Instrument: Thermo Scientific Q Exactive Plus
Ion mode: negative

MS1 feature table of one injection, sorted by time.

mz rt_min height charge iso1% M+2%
427.2341 7.69 3.8e5 1 25 -
444.2244 7.69 9.9e4 1 24 -
495.2101 7.69 9.5e4 1 23 -
285.1712 7.69 2.2e5 1 15 -
289.1661 7.69 1.9e5 1 17 -
215.0929 7.69 1.1e5 1 9 -
297.0983 7.71 5.0e5 1 15 -
116.9286 7.71 4.4e5 - - -
455.1689 7.72 2.1e5 1 24 -
663.2678 7.72 1.0e5 1 42 -
165.0559 7.74 3.0e5 1 10 -
691.3760 7.74 9.4e5 1 34 9
335.1616 7.74 4.6e5 1 18 2
229.1084 7.75 1.6e5 1 14 -
269.1762 7.75 1.6e5 1 15 -
245.1397 7.75 9.4e4 - - -
385.0934 7.76 8.6e4 1 21 -
160.0406 7.78 2.2e5 - - -
784.4419 7.78 2.1e5 1 35 10
345.1348 7.78 1.3e5 1 21 -
146.9661 7.79 5.1e5 - - -
455.1689 7.81 1.8e5 1 24 -
781.4307 7.82 3.7e5 1 36 11
371.0776 7.82 1.5e5 1 21 -
705.3555 7.83 1.1e5 1 33 -
422.1759 7.84 2.7e5 1 22 -
457.1145 7.85 8.6e4 1 26 -
343.1402 7.86 2.2e5 1 19 -
319.1303 7.86 2.0e5 1 18 -
239.1292 7.88 2.0e5 1 14 -
367.2129 7.88 4.1e5 1 18 3
597.1468 7.90 2.0e5 1 28 6
445.1906 7.90 1.3e5 - - -
735.4026 7.91 8.5e5 1 34 9
289.1661 7.91 7.1e5 1 14 -
271.1919 7.91 6.8e5 1 17 -
381.1018 7.91 3.0e5 1 17 4
209.0458 7.91 2.6e5 1 10 -
447.2062 7.92 7.8e5 1 24 -
231.1240 7.92 2.8e5 1 12 -
487.1977 7.94 4.4e5 1 31 5
567.3151 7.94 1.8e5 1 32 -
550.1936 7.94 1.5e5 1 28 -
305.1509 7.95 1.2e5 1 18 -
144.0393 7.95 1.0e5 - - -
116.9286 7.95 4.8e5 - - -
279.0910 7.95 2.3e5 1 14 -
828.4689 7.95 2.0e5 1 38 -
241.1084 7.95 1.8e5 1 13 -
197.8081 7.95 1.2e5 - - -
245.1397 7.95 1.0e5 1 13 -
749.4034 7.95 1.0e5 1 35 -
351.2179 7.97 4.0e5 1 20 -
422.1758 7.97 3.2e5 1 19 4
397.2234 7.97 1.3e5 1 25 -
243.1239 7.98 4.0e5 1 11 -
317.1971 7.98 1.6e5 1 16 -
310.1299 7.98 9.9e4 1 16 -
825.4582 7.98 3.9e5 1 38 12
392.1717 7.99 1.4e5 1 22 -
315.1241 8.01 7.2e5 1 18 2
241.1448 8.03 4.2e5 1 14 -
287.1503 8.03 1.7e5 1 13 -
361.9273 8.04 1.1e5 1 13 55
300.0580 8.04 9.6e4 - - -
237.0623 8.05 6.7e5 1 4 6
116.9286 8.05 4.5e5 - - -
563.1563 8.05 2.3e5 1 34 6
415.1360 8.06 8.4e4 1 16 -
167.0716 8.07 5.7e5 1 10 -
341.1246 8.07 5.0e5 1 17 -
287.1868 8.07 1.1e5 1 15 -
387.1302 8.08 1.2e5 1 19 -
779.4515 8.08 6.5e5 1 39 11
257.1664 8.09 2.0e5 1 16 -
438.2072 8.09 1.3e5 1 23 -
392.2018 8.09 1.2e5 1 22 -
116.9286 8.10 4.6e5 - - -
872.5222 8.10 1.5e5 1 36 11
445.1906 8.12 5.4e5 1 25 -
356.2084 8.12 2.2e5 1 21 -
157.0872 8.13 1.7e5 1 10 -
507.2242 8.13 1.9e5 1 30 6
359.1257 8.13 1.0e5 1 22 -
869.5111 8.14 2.9e5 1 45 14
279.0912 8.15 2.2e5 1 12 5
319.1303 8.16 1.9e5 1 19 -
269.0460 8.16 9.2e4 1 17 -
519.3332 8.17 1.4e5 1 33 -
793.4314 8.17 8.4e4 1 38 12
243.1240 8.18 7.6e5 - - -
271.0616 8.18 1.0e5 1 18 -
359.1140 8.22 4.8e5 1 21 -
257.1662 8.22 1.9e5 1 19 -
301.1661 8.22 1.4e5 1 18 -
392.2016 8.22 1.2e5 1 17 -
438.2071 8.22 1.1e5 1 22 -
823.4787 8.24 6.5e5 1 40 11
209.0797 8.24 2.9e5 1 12 -
125.0972 8.24 1.5e5 - - -
457.2096 8.24 1.4e5 1 28 -
356.2082 8.24 1.5e5 1 18 -
220.0981 8.25 5.2e5 1 12 -
916.5509 8.25 1.5e5 1 49 16
116.9286 8.26 4.8e5 - - -
303.1353 8.26 2.8e5 1 19 -
335.1616 8.27 4.3e5 1 19 3
428.1942 8.27 1.2e5 - - -
259.1455 8.27 9.1e4 1 17 -
368.1717 8.27 8.8e4 1 20 -
243.1240 8.28 9.2e5 1 12 -
461.1855 8.28 6.0e5 1 21 -
361.1297 8.28 3.9e5 1 21 -
255.1242 8.28 1.4e5 1 12 13
913.5399 8.29 2.4e5 1 45 -
135.0453 8.30 1.5e5 1 9 -
231.1605 8.30 1.2e5 1 13 -
529.3388 8.30 1.2e5 1 32 -
325.9735 8.30 1.1e5 1 10 -
273.1712 8.31 3.8e5 1 19 -
431.2113 8.31 1.4e5 1 25 -
351.2181 8.32 1.1e6 1 23 3
146.9661 8.32 6.4e5 - - -
239.1292 8.32 3.5e5 1 13 -
397.2235 8.32 3.5e5 1 23 3
355.1039 8.33 2.8e5 1 17 -
203.1292 8.33 1.5e5 1 11 -
354.2037 8.34 8.5e4 1 19 -
385.1508 8.35 4.5e5 1 20 4
238.0779 8.35 1.5e5 - - -
237.1136 8.35 9.5e4 1 13 -
269.0459 8.36 2.8e5 1 16 -
867.5316 8.38 5.0e5 1 42 11
428.1943 8.38 1.4e5 - - -
960.5616 8.39 1.2e5 1 46 14
241.8993 8.39 1.1e5 - - -
431.1562 8.39 2.2e5 1 22 -
445.1905 8.41 6.2e5 1 25 -
116.9286 8.41 4.6e5 - - -
340.2133 8.41 4.5e5 1 19 -
343.2130 8.42 4.3e5 1 18 2
957.5507 8.42 2.5e5 1 45 17
285.1712 8.42 2.3e5 1 16 -
194.0462 8.44 1.1e5 - - -
417.1594 8.44 5.8e5 1 21 3
486.2538 8.44 1.2e5 1 32 -
445.1359 8.45 8.3e4 1 23 -
137.0246 8.46 8.6e4 - - -
273.1712 8.48 3.4e5 1 15 -
535.3759 8.48 2.1e5 1 33 6
677.2834 8.48 1.4e5 1 37 9
307.1226 8.49 9.0e4 - - -
288.1280 8.49 8.3e4 1 18 -
146.9661 8.50 6.0e5 - - -
381.1924 8.50 2.5e5 1 21 -
911.5607 8.51 4.1e5 1 43 15
197.8083 8.51 1.3e5 - - -
1004.5900 8.51 1.1e5 1 46 16
359.2080 8.54 9.3e4 - - -
231.1242 8.55 1.1e5 1 14 -
1001.5788 8.56 2.2e5 1 50 19
293.1036 8.56 2.5e5 1 16 -
317.1035 8.59 1.4e5 1 18 -
429.1771 8.61 4.2e5 1 22 -
399.1302 8.61 2.7e5 1 18 -
146.9661 8.62 6.2e5 - - -
377.0817 8.62 1.3e5 1 20 -
332.1411 8.62 1.3e5 1 18 -
1031.6268 8.63 1.0e6 1 48 17
955.5713 8.63 3.4e5 1 43 13
1048.6174 8.63 8.5e4 1 50 17
354.1927 8.64 3.8e5 1 19 -
195.8111 8.64 1.1e5 - - -
466.2927 8.64 9.7e4 1 23 -
475.1825 8.65 3.5e5 1 24 4
387.1851 8.65 9.8e4 1 26 -
194.0648 8.66 9.3e4 - - -
116.9286 8.66 4.5e5 - - -
267.1606 8.66 1.8e5 1 17 -
255.1143 8.66 1.8e5 1 16 -
343.0858 8.66 9.2e4 1 17 -
677.2833 8.68 4.5e5 1 38 10
273.1712 8.68 3.6e5 1 16 -
197.0822 8.68 1.9e5 1 10 -
815.4163 8.68 1.0e5 1 44 15
153.0923 8.68 8.4e4 - - -
1045.6065 8.69 1.8e5 - - -
200.1295 8.70 7.3e5 1 11 -
413.2007 8.70 6.9e5 1 24 4
271.1919 8.70 2.3e5 1 19 -
361.2237 8.70 1.1e5 1 22 -
397.2235 8.70 1.0e5 1 20 -
489.1620 8.70 9.6e4 1 21 -
315.1357 8.71 1.3e5 - - -
288.1279 8.71 1.2e5 1 18 -
428.1930 8.73 1.1e5 - - -
1046.6100 8.73 9.9e4 1 33 -
116.9286 8.74 4.6e5 - - -
245.1398 8.74 3.5e5 1 14 -
365.1972 8.74 2.0e5 1 20 -
